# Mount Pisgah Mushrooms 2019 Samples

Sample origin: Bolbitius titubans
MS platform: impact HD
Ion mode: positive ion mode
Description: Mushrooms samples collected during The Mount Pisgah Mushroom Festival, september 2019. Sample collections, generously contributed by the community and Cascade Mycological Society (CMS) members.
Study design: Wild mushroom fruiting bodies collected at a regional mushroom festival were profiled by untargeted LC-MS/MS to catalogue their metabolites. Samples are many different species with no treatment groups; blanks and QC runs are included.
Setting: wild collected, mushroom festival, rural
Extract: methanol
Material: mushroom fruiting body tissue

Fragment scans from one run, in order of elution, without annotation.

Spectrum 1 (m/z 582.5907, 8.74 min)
- [123.0131,1]
- [175.0135,1]
- [176.0457,2]
- [181.0643,1]
- [184.9641,1]
- [237.0988,1]
- [255.2265,1]
- [281.2810,23]
- [282.2654,100]
- [283.2699,19]
- [284.2672,1]
- [299.2935,42]
- [300.2948,8]
- [310.3069,2]
- [327.3136,1]
- [519.5132,2]
- [521.5256,1]
- [537.5327,26]
- [538.5364,9]
- [539.5349,2]
- [579.2980,2]
- [579.3472,1]
- [579.6558,2]
- [580.3417,2]
- [580.6066,2]

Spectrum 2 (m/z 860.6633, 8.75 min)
- [200.1486,1]
- [238.0974,1]
- [265.1566,1]
- [271.2036,1]
- [273.2147,2]
- [277.1305,1]
- [277.2576,1]
- [299.1835,1]
- [303.2147,1]
- [313.2600,1]
- [496.3207,1]
- [559.5083,1]
- [579.4404,1]
- [623.5012,1]
- [721.4917,1]
- [739.4550,1]
- [745.4805,1]
- [857.6916,1]
- [858.6541,1]
- [860.6655,100]

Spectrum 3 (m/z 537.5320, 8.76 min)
- [176.0473,2]
- [181.0611,1]
- [193.0646,2]
- [237.0945,1]
- [254.2252,1]
- [256.2428,1]
- [277.1292,1]
- [281.2814,15]
- [282.2656,100]
- [283.2682,25]
- [284.2780,3]
- [293.1313,1]
- [299.2923,28]
- [300.2969,5]
- [307.2136,1]
- [309.0923,1]
- [311.2826,3]
- [341.1904,1]
- [361.1924,1]
- [383.2361,1]
- [519.5166,1]
- [535.3148,2]
- [537.5350,3]

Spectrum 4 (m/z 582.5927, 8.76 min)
- [123.0148,2]
- [168.0008,2]
- [235.1111,2]
- [254.2381,2]
- [281.2816,29]
- [282.2661,100]
- [283.2697,26]
- [284.2572,3]
- [295.1361,2]
- [299.2931,52]
- [300.2932,10]
- [307.1440,2]
- [349.2095,2]
- [521.5262,2]
- [537.5301,16]
- [538.5416,7]
- [579.3464,2]
- [580.5947,2]

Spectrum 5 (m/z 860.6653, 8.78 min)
- [176.0425,3]
- [178.9718,2]
- [244.9199,2]
- [259.2261,2]
- [273.2166,10]
- [299.1851,6]
- [575.5070,2]
- [576.5162,2]
- [579.4418,3]
- [633.6059,3]
- [731.5820,3]
- [745.4719,3]
- [857.7323,4]
- [858.7414,3]
- [860.6669,100]

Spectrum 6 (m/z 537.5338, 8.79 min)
- [148.0054,2]
- [176.0472,3]
- [184.9561,5]
- [239.0705,3]
- [256.2480,7]
- [281.2797,21]
- [282.2673,100]
- [283.2678,17]
- [293.1349,2]
- [295.1341,4]
- [299.2922,20]
- [300.2974,3]
- [309.1599,2]
- [311.2795,3]
- [317.1276,3]
- [319.1428,2]
- [321.1580,3]
- [351.1663,2]
- [499.2682,3]
- [534.3718,4]
- [535.1973,3]
- [535.2588,5]
- [535.3353,5]
- [537.5306,6]

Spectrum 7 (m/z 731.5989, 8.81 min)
- [123.0134,3]
- [175.1298,3]
- [181.0620,2]
- [253.0876,3]
- [333.1917,7]
- [333.2711,2]
- [334.1943,3]
- [335.2098,76]
- [336.2101,15]
- [337.2213,3]
- [338.0497,2]
- [413.2051,2]
- [474.3707,6]
- [535.4719,2]
- [575.5052,14]
- [576.5055,7]
- [595.4941,2]
- [673.5562,2]
- [686.4517,4]
- [687.4384,11]
- [688.4527,4]
- [728.4373,4]
- [728.5361,2]
- [728.6069,2]
- [729.4308,3]
- [729.5279,5]
- [729.5873,14]
- [731.5975,100]

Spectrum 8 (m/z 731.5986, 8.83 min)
- [132.9601,3]
- [184.9572,3]
- [197.0578,3]
- [253.0902,2]
- [294.1650,2]
- [333.1919,9]
- [334.1980,4]
- [335.2089,100]
- [336.2144,13]
- [337.2230,5]
- [353.1483,2]
- [413.1986,2]
- [455.4355,2]
- [456.3860,3]
- [474.3720,5]
- [575.4995,7]
- [576.4926,5]
- [577.5101,2]
- [687.4498,10]
- [688.4419,4]
- [728.5635,3]
- [728.6178,3]
- [729.4547,3]
- [729.5886,11]
- [731.5989,94]

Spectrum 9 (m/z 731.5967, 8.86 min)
- [123.0138,2]
- [135.0914,2]
- [176.0430,4]
- [184.0524,2]
- [211.0712,2]
- [221.1038,2]
- [236.1336,2]
- [333.1913,7]
- [335.1217,2]
- [335.2090,70]
- [336.2116,19]
- [337.2243,5]
- [338.2271,2]
- [455.4367,2]
- [461.1966,2]
- [474.3720,7]
- [498.3688,3]
- [575.5019,7]
- [576.5085,3]
- [595.4937,4]
- [687.4468,6]
- [688.4585,2]
- [728.4588,2]
- [728.5693,5]
- [728.6467,3]
- [728.7144,2]
- [729.3367,2]
- [729.4156,2]
- [729.4595,5]
- [729.5838,7]
- [729.6408,4]
- [731.5993,100]

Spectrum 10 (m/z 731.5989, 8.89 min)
- [123.0152,2]
- [123.0898,2]
- [124.0607,2]
- [167.9623,2]
- [209.0574,2]
- [236.1339,3]
- [333.1964,11]
- [335.2087,91]
- [336.2109,18]
- [337.1337,2]
- [337.2206,5]
- [338.2151,2]
- [397.3741,2]
- [461.2028,2]
- [474.3799,4]
- [478.2295,2]
- [498.3707,2]
- [503.3961,2]
- [575.4987,8]
- [665.4659,2]
- [670.5967,2]
- [673.5538,2]
- [676.5892,2]
- [687.4436,9]
- [688.4564,2]
- [728.6069,4]
- [729.3674,2]
- [729.4290,4]
- [729.5768,11]
- [729.6993,2]
- [731.5967,100]

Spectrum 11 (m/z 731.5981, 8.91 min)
- [123.0860,3]
- [197.0575,2]
- [215.1597,2]
- [236.1296,2]
- [237.0930,3]
- [251.1096,2]
- [253.1299,2]
- [333.1941,4]
- [335.2081,80]
- [336.2108,20]
- [337.2211,5]
- [338.2353,2]
- [437.1794,2]
- [456.3769,2]
- [474.3768,6]
- [546.6816,2]
- [575.5063,7]
- [576.5056,4]
- [686.4388,2]
- [687.4497,4]
- [688.4413,2]
- [693.4576,2]
- [728.3849,2]
- [728.4519,3]
- [728.6071,2]
- [728.6961,2]
- [729.5912,8]
- [731.5975,100]

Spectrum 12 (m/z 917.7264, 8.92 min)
- [121.0716,2]
- [248.8457,2]
- [319.2126,7]
- [321.2319,2]
- [597.4901,3]
- [599.5040,2]
- [635.4593,2]
- [637.4877,7]
- [638.4785,6]
- [639.4833,2]
- [640.4984,2]
- [768.4626,2]
- [780.5660,4]
- [781.5821,2]
- [861.5657,2]
- [913.7509,3]
- [914.7498,2]
- [915.7143,16]
- [917.7283,100]

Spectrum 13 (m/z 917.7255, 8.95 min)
- [81.0384,1]
- [226.9346,2]
- [237.0965,2]
- [261.2075,2]
- [317.1989,2]
- [319.2153,4]
- [321.2287,3]
- [337.2640,1]
- [597.4914,1]
- [621.4843,3]
- [622.4901,3]
- [637.4887,9]
- [638.4763,4]
- [639.4874,3]
- [732.4470,2]
- [739.4312,2]
- [763.4261,2]
- [767.4863,1]
- [780.5483,3]
- [781.5505,2]
- [788.5342,2]
- [914.7791,1]
- [915.7105,20]
- [917.7272,100]

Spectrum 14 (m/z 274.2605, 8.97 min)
- [88.0451,9]
- [91.0234,3]
- [102.0614,10]
- [106.0600,8]
- [117.0422,4]
- [184.9610,5]
- [191.0620,3]
- [212.2220,4]
- [230.1242,7]
- [233.1086,3]
- [254.2301,6]
- [256.2491,17]
- [274.2589,100]

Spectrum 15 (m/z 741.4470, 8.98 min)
- [121.0749,1]
- [123.0115,1]
- [124.9096,4]
- [142.9222,7]
- [147.0901,1]
- [163.1246,1]
- [165.0260,1]
- [176.0452,1]
- [265.0563,1]
- [367.0211,1]
- [459.1895,2]
- [461.1982,40]
- [462.1985,9]
- [463.2127,2]
- [495.2721,1]
- [575.5018,1]
- [576.5019,1]
- [597.4862,1]
- [598.4772,2]
- [599.4991,4]
- [601.5123,1]
- [603.5333,16]
- [604.5413,5]
- [639.4951,1]
- [640.4957,1]
- [676.5936,1]
- [695.4700,1]
- [737.6122,2]
- [738.5077,2]
- [738.5449,3]
- [738.6204,4]
- [739.4327,10]
- [739.5076,2]
- [739.6140,2]
- [739.6673,3]
- [741.4486,100]

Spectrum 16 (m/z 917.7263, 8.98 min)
- [109.0734,1]
- [137.0333,1]
- [317.1956,1]
- [319.2135,7]
- [320.2202,1]
- [365.0956,1]
- [597.4805,5]
- [599.4852,1]
- [600.4987,2]
- [621.4852,5]
- [622.4990,1]
- [635.4656,2]
- [637.4824,10]
- [638.4860,6]
- [639.4991,3]
- [717.4409,2]
- [742.4432,1]
- [746.4717,1]
- [763.4343,2]
- [780.5536,2]
- [788.5143,3]
- [789.5246,1]
- [851.6030,2]
- [914.7524,2]
- [915.7153,23]
- [915.8206,1]
- [917.7263,100]

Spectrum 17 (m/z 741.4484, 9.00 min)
- [121.0753,1]
- [123.0913,1]
- [124.9109,6]
- [142.9234,6]
- [153.1029,1]
- [163.9854,1]
- [176.0452,1]
- [184.0618,1]
- [184.9581,1]
- [197.0605,1]
- [211.0761,1]
- [263.2206,1]
- [267.2529,1]
- [306.2627,1]
- [341.2901,1]
- [459.1856,2]
- [461.1999,42]
- [462.2040,9]
- [463.2075,4]
- [575.5027,1]
- [576.5120,1]
- [597.4857,1]
- [599.4999,3]
- [600.4951,1]
- [603.5328,10]
- [604.5377,3]
- [639.5028,1]
- [737.6017,1]
- [738.5007,1]
- [738.5511,2]
- [738.6199,3]
- [739.4277,7]
- [739.5605,1]
- [739.6095,2]
- [739.6824,1]
- [741.4481,100]

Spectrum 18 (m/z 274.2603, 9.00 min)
- [70.0315,7]
- [88.0461,10]
- [102.0625,8]
- [105.0423,6]
- [106.0568,13]
- [179.0674,5]
- [191.0628,5]
- [205.0839,6]
- [216.0710,5]
- [218.0919,12]
- [231.1252,4]
- [254.2357,5]
- [256.2448,16]
- [274.2607,100]

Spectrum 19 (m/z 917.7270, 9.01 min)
- [121.0724,2]
- [161.1071,1]
- [317.1934,1]
- [319.2159,6]
- [320.2159,3]
- [465.2256,1]
- [527.1685,2]
- [597.4910,2]
- [599.5005,4]
- [600.5170,2]
- [622.5003,1]
- [635.4681,2]
- [637.4826,11]
- [638.4810,6]
- [639.4950,2]
- [640.4797,1]
- [739.4295,2]
- [741.4409,3]
- [742.4557,2]
- [763.4258,6]
- [764.4329,3]
- [780.5514,2]
- [780.5977,2]
- [781.5563,1]
- [833.5955,1]
- [851.6129,3]
- [852.6255,1]
- [914.7137,3]
- [915.7128,21]
- [917.7269,100]

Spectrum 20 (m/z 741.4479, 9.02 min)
- [95.0535,1]
- [124.9112,4]
- [142.9247,4]
- [162.9528,1]
- [163.9860,1]
- [223.0760,1]
- [337.2663,1]
- [387.1973,1]
- [459.1731,1]
- [461.2000,36]
- [462.2037,8]
- [463.2044,2]
- [597.4885,1]
- [599.5034,1]
- [601.5232,1]
- [603.5358,9]
- [604.5409,2]
- [639.4980,2]
- [737.6051,1]
- [738.4972,1]
- [738.5582,1]
- [738.6299,2]
- [739.4399,3]
- [739.5587,1]
- [739.6091,1]
- [739.7011,1]
- [741.4473,100]

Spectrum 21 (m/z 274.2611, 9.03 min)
- [88.0445,12]
- [105.0412,7]
- [106.0577,12]
- [184.9576,4]
- [191.0643,4]
- [218.0901,7]
- [230.1297,5]
- [254.2330,8]
- [256.2502,28]
- [257.2475,4]
- [274.2599,100]

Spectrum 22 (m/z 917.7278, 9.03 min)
- [226.9326,1]
- [279.2067,1]
- [301.2024,1]
- [302.9063,1]
- [317.2341,1]
- [319.2186,4]
- [320.2341,1]
- [321.2306,1]
- [337.2718,2]
- [599.4932,2]
- [621.4750,4]
- [637.4816,7]
- [638.4842,7]
- [639.4920,2]
- [741.4510,3]
- [742.4444,1]
- [759.4748,1]
- [763.4304,6]
- [764.4257,2]
- [780.5549,2]
- [781.5900,1]
- [788.5183,2]
- [789.5427,1]
- [851.6104,1]
- [914.7728,1]
- [915.4991,2]
- [915.6445,2]
- [915.7123,19]
- [917.7265,100]

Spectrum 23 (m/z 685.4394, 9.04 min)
- [109.0725,5]
- [121.0761,5]
- [163.0532,3]
- [163.9816,4]
- [237.2051,5]
- [253.0529,3]
- [253.1266,3]
- [264.2561,3]
- [265.0920,2]
- [279.1094,3]
- [280.2466,4]
- [282.2625,5]
- [283.2717,3]
- [300.2737,3]
- [311.2407,4]
- [311.2805,3]
- [435.1949,3]
- [437.1826,3]
- [461.2031,6]
- [547.4711,35]
- [548.4703,11]
- [564.5123,3]
- [573.4783,6]
- [575.4954,2]
- [620.4487,3]
- [666.6562,5]
- [683.3164,4]
- [683.3989,3]
- [683.4337,6]
- [683.5502,6]
- [683.6339,5]
- [685.4376,100]

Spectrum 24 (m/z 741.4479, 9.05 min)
- [120.9401,1]
- [124.9110,5]
- [142.9242,4]
- [306.2651,1]
- [461.1999,38]
- [462.2045,8]
- [463.1986,1]
- [479.2110,1]
- [598.4921,1]
- [599.5016,2]
- [600.5060,1]
- [603.5335,8]
- [604.5345,3]
- [639.4948,1]
- [738.5146,1]
- [738.6098,1]
- [739.4332,2]
- [739.6209,1]
- [741.4487,100]

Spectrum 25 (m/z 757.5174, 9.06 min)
- [81.0372,2]
- [95.0554,6]
- [109.0727,2]
- [123.0900,2]
- [137.1081,4]
- [149.1068,2]
- [154.9885,2]
- [162.9538,4]
- [163.1259,3]
- [177.1412,2]
- [184.0531,100]
- [185.0554,8]
- [245.2105,5]
- [263.2226,16]
- [264.2274,2]
- [337.2628,8]
- [338.2688,2]
- [475.1522,2]
- [575.5067,10]
- [576.4983,2]
- [597.4850,2]
- [599.4280,2]
- [599.5031,90]
- [600.5063,41]
- [601.5120,11]
- [603.5364,3]
- [671.5229,7]
- [672.5234,3]
- [684.5587,2]
- [690.5897,2]
- [691.6160,2]
- [711.3998,2]
- [754.4685,2]
- [755.4861,3]
- [755.5415,2]
- [755.6385,4]

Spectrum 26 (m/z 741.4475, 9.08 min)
- [95.0547,1]
- [123.0892,1]
- [124.9103,5]
- [142.9237,6]
- [163.9868,1]
- [263.2219,1]
- [306.2670,1]
- [461.1988,40]
- [462.2014,11]
- [463.2066,2]
- [575.5027,1]
- [598.4870,1]
- [599.5044,2]
- [600.5009,1]
- [603.5347,11]
- [604.5368,4]
- [605.5396,1]
- [639.4923,1]
- [640.4965,1]
- [676.5865,1]
- [738.4896,1]
- [738.6102,1]
- [739.4285,2]
- [739.6685,1]
- [741.4479,100]

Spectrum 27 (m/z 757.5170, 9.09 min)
- [81.0383,3]
- [95.0559,2]
- [107.0567,2]
- [109.0713,3]
- [121.0732,2]
- [123.0901,4]
- [147.0922,2]
- [149.1071,2]
- [154.9862,3]
- [161.1094,2]
- [162.9514,2]
- [163.1232,2]
- [175.1262,2]
- [184.0525,100]
- [185.0547,3]
- [189.1428,2]
- [245.2104,4]
- [263.2225,14]
- [264.2266,3]
- [319.2523,2]
- [337.2621,9]
- [477.1743,3]
- [575.5060,9]
- [576.5026,2]
- [597.4832,2]
- [598.4955,2]
- [599.5038,80]
- [600.5083,36]
- [601.5083,8]
- [602.5107,2]
- [671.5228,4]
- [672.5303,4]
- [690.6011,3]
- [691.5937,2]
- [755.4877,2]
- [755.6434,2]

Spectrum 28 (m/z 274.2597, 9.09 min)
- [70.0305,5]
- [88.0450,8]
- [102.0611,8]
- [106.0555,4]
- [230.1202,5]
- [230.2295,5]
- [233.1110,3]
- [254.2353,9]
- [256.2474,20]
- [274.2604,100]

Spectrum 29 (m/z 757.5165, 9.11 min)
- [81.0373,3]
- [95.0558,3]
- [107.0573,2]
- [109.0728,5]
- [121.0739,3]
- [123.0903,6]
- [124.9728,2]
- [137.1080,2]
- [147.0943,2]
- [154.9857,3]
- [162.9537,3]
- [167.9617,2]
- [175.1265,3]
- [184.0524,100]
- [185.0562,5]
- [245.2103,4]
- [263.2229,12]
- [264.2252,3]
- [337.2632,7]
- [338.2640,2]
- [417.2292,2]
- [575.4997,17]
- [576.5060,3]
- [577.5101,2]
- [597.4899,2]
- [599.5030,79]
- [600.5055,38]
- [601.5114,9]
- [602.5198,2]
- [603.5388,3]
- [671.5278,6]
- [672.5329,3]
- [690.6027,5]
- [711.3951,2]
- [754.5204,2]
- [755.4742,2]

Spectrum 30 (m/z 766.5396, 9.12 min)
- [101.0417,24]
- [120.9387,23]
- [145.9715,6]
- [146.9569,5]
- [163.9857,100]
- [181.9995,4]
- [184.0524,6]
- [194.9822,12]
- [263.2220,7]
- [403.2444,4]
- [437.2040,7]
- [439.2168,12]
- [443.2459,5]
- [461.1971,10]
- [501.1908,9]
- [578.5147,6]
- [603.5347,48]
- [604.5385,30]
- [605.5424,9]
- [622.5104,5]
- [625.5173,76]
- [626.5168,37]
- [627.5293,7]
- [629.5582,10]
- [643.5316,7]
- [644.5312,5]
- [723.4974,54]
- [724.4949,19]
- [725.5184,5]
- [762.6346,5]
- [763.4344,40]
- [763.5305,5]
- [763.6167,8]
- [764.4259,15]
- [764.6287,7]
- [766.5433,76]

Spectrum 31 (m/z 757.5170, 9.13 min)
- [81.0372,1]
- [95.0556,2]
- [109.0723,2]
- [123.0914,2]
- [135.0915,1]
- [137.1070,2]
- [147.0930,2]
- [149.1086,2]
- [151.1250,2]
- [154.9868,2]
- [162.9547,3]
- [175.1254,1]
- [184.0527,100]
- [185.0558,4]
- [245.2138,3]
- [263.2225,7]
- [264.2256,2]
- [319.2533,2]
- [337.2616,6]
- [338.2648,1]
- [575.5013,15]
- [576.5083,6]
- [577.5082,1]
- [597.4865,2]
- [599.4244,1]
- [599.5029,63]
- [600.5066,28]
- [601.5112,8]
- [603.5336,2]
- [671.5247,4]
- [672.5241,2]
- [690.6013,5]
- [691.6088,2]
- [755.4968,2]
- [755.6579,1]
- [755.9905,1]

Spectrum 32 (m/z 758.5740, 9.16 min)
- [95.0551,3]
- [109.0719,2]
- [120.9380,2]
- [121.0767,1]
- [123.0905,2]
- [124.9732,2]
- [133.0745,2]
- [135.0909,2]
- [154.9863,2]
- [161.1107,2]
- [162.9535,1]
- [163.9861,1]
- [184.0526,100]
- [185.0550,5]
- [186.0571,1]
- [239.2217,1]
- [245.2084,2]
- [263.2229,8]
- [313.2617,2]
- [337.2636,7]
- [338.2691,2]
- [350.2628,1]
- [575.5025,35]
- [576.5052,13]
- [577.5134,3]
- [597.4838,2]
- [599.5017,48]
- [600.5057,18]
- [601.5094,6]
- [621.4891,1]
- [622.4834,1]
- [671.5222,3]
- [672.5289,1]
- [690.6089,3]
- [691.6033,2]
- [758.5756,8]

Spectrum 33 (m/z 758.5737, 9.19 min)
- [81.0377,2]
- [86.0653,1]
- [95.0556,3]
- [109.0724,2]
- [120.9404,3]
- [123.0896,2]
- [124.9732,2]
- [149.1080,1]
- [154.9864,1]
- [163.1254,1]
- [163.9866,11]
- [184.0523,100]
- [185.0553,8]
- [239.2214,3]
- [263.2238,6]
- [264.2274,1]
- [313.2619,3]
- [326.2589,1]
- [337.2632,5]
- [350.2601,3]
- [439.2162,1]
- [575.5028,51]
- [576.5059,17]
- [577.5163,7]
- [599.5040,33]
- [600.5062,12]
- [601.5110,3]
- [603.5359,2]
- [621.4847,8]
- [622.4923,3]
- [671.5242,3]
- [672.5319,2]
- [690.6031,2]
- [719.4647,5]
- [720.4634,2]
- [758.5781,9]

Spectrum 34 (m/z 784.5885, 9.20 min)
- [86.0655,1]
- [95.0543,1]
- [120.9384,3]
- [124.9735,1]
- [146.9576,4]
- [184.0524,100]
- [185.0559,5]
- [207.9798,44]
- [208.9828,1]
- [325.2024,1]
- [337.2639,1]
- [350.2566,1]
- [439.2137,2]
- [504.2413,2]
- [575.5023,7]
- [576.5063,4]
- [577.5121,1]
- [597.4855,5]
- [598.4888,5]
- [599.4993,5]
- [600.5018,2]
- [601.5148,1]
- [603.5327,10]
- [604.5402,3]
- [695.4592,2]
- [722.4863,2]
- [739.4277,1]
- [781.5593,4]
- [782.4991,6]
- [782.5627,1]
- [784.5883,8]

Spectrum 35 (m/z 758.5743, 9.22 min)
- [81.0384,2]
- [86.0650,2]
- [95.0551,3]
- [109.0729,2]
- [120.9389,9]
- [121.0743,1]
- [123.0901,2]
- [124.9740,2]
- [137.1076,1]
- [145.9734,2]
- [154.9860,1]
- [163.9855,30]
- [175.1264,1]
- [184.0526,100]
- [185.0551,5]
- [239.2207,3]
- [263.2225,6]
- [264.2260,1]
- [313.2605,2]
- [337.2643,3]
- [350.2587,3]
- [439.2163,3]
- [457.2277,1]
- [575.5022,60]
- [576.5048,21]
- [577.5140,6]
- [599.5030,27]
- [600.5057,8]
- [601.5120,1]
- [621.4856,27]
- [622.4886,9]
- [639.5031,1]
- [671.5240,2]
- [719.4647,14]
- [720.4714,5]
- [758.5762,10]

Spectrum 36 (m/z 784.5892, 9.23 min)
- [86.0650,2]
- [120.9389,3]
- [124.9731,2]
- [146.9577,3]
- [167.9567,2]
- [184.0525,100]
- [185.0566,5]
- [185.9697,2]
- [186.0587,1]
- [207.9793,46]
- [208.9819,2]
- [263.2222,1]
- [325.2013,3]
- [350.2555,1]
- [439.2152,4]
- [504.2429,4]
- [505.2461,1]
- [575.5014,10]
- [576.5065,4]
- [577.5117,2]
- [597.4860,5]
- [598.4883,5]
- [599.4997,4]
- [600.5057,2]
- [603.5334,11]
- [604.5359,4]
- [695.4665,1]
- [722.4849,3]
- [741.4453,1]
- [781.5580,5]
- [782.4983,6]
- [782.5604,2]
- [784.5862,6]

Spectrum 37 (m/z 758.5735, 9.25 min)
- [81.0378,1]
- [95.0553,3]
- [109.0720,3]
- [120.9389,16]
- [123.0901,2]
- [124.9727,2]
- [137.1078,1]
- [145.9739,2]
- [154.9865,1]
- [163.9855,44]
- [164.9890,1]
- [181.9986,2]
- [184.0524,100]
- [185.0546,6]
- [207.9785,2]
- [239.2197,3]
- [245.2109,1]
- [263.2224,5]
- [313.2617,3]
- [337.2634,3]
- [350.2572,2]
- [439.2165,5]
- [457.2339,2]
- [575.5017,48]
- [576.5045,18]
- [577.5141,5]
- [599.5033,26]
- [600.5074,10]
- [601.5102,1]
- [621.4852,37]
- [622.4869,12]
- [639.4928,2]
- [671.5293,2]
- [719.4634,19]
- [720.4673,6]
- [758.5709,6]

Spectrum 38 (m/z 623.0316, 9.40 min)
- [269.9245,5]
- [287.9324,4]
- [289.9289,5]
- [290.9151,6]
- [331.9445,14]
- [351.9500,10]
- [373.9594,4]
- [393.9619,20]
- [395.9579,4]
- [413.9691,12]
- [415.9649,13]
- [455.9817,21]
- [457.9760,6]
- [475.9915,20]
- [477.9841,32]
- [540.0040,90]
- [541.0062,13]
- [558.0143,32]
- [559.0186,7]
- [623.0327,100]

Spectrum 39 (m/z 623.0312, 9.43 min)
- [269.9207,4]
- [287.9319,4]
- [289.9263,5]
- [290.9150,5]
- [331.9427,12]
- [333.9374,5]
- [351.9505,6]
- [352.9336,4]
- [353.9462,6]
- [373.9537,4]
- [393.9619,20]
- [395.9599,4]
- [413.9692,13]
- [415.9649,14]
- [455.9816,21]
- [457.9796,5]
- [475.9903,20]
- [477.9850,34]
- [540.0031,92]
- [541.0063,11]
- [558.0133,31]
- [623.0317,100]

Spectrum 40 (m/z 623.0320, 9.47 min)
- [289.9348,5]
- [311.9364,4]
- [329.9480,4]
- [331.9447,7]
- [351.9504,5]
- [353.9450,5]
- [393.9623,12]
- [413.9708,9]
- [415.9667,13]
- [455.9827,14]
- [457.9815,5]
- [475.9895,15]
- [477.9862,32]
- [540.0031,76]
- [541.0050,8]
- [558.0155,26]
- [623.0312,100]
